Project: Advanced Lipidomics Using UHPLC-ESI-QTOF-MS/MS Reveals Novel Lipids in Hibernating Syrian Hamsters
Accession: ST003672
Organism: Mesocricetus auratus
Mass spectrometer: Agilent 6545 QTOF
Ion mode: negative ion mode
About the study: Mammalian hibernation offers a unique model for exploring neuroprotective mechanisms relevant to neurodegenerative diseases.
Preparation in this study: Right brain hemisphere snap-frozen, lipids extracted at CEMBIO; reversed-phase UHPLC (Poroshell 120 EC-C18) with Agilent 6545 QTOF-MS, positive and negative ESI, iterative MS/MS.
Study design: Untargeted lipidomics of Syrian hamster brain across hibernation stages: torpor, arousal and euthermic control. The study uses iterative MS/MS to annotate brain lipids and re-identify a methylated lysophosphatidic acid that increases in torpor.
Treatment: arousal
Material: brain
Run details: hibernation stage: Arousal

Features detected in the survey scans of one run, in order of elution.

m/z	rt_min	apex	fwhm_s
268.928	18.00	1.4e3	3
616.961	18.00	1.2e3	4
762.920	18.00	1.0e3	5
120.923	18.01	2.6e3	8
187.014	18.01	2.6e3	3
388.998	18.01	1.2e3	6
100.027	18.01	1.0e3	3
116.928	18.02	5.3e3	20
249.067	18.02	2.0e3	2
277.098	18.02	1.4e3	2
186.018	18.02	1.4e3	3
117.018	18.02	1.4e3	9
446.961	18.02	1.3e3	26
248.071	18.02	1.0e3	2
200.945	18.02	2.7e3	4
215.046	18.02	2.7e3	2
106.989	18.02	1.7e3	4
364.953	18.02	1.3e3	7
528.964	18.02	1.2e3	146
214.050	18.02	1.2e3	2
247.978	18.02	9.4e2	6
282.949	18.03	2.0e3	6
149.979	18.03	1.7e3	4
176.843	18.03	1.5e3	6
180.839	18.03	1.1e3	6
222.790	18.03	9.7e2	6
151.995	18.04	8.2e3	3
172.998	18.04	2.4e3	4
178.841	18.04	2.1e3	6
171.065	18.04	1.5e3	117
131.034	18.04	1.3e3	12
150.999	18.04	1.2e3	3
172.002	18.04	1.1e3	4
145.050	18.04	9.3e2	8
228.938	18.05	1.9e3	13
184.944	18.07	3.2e3	6
111.005	18.07	2.7e3	9
110.007	18.07	1.4e3	7
115.003	18.16	1.3e3	23
102.964	18.26	1.4e3	5
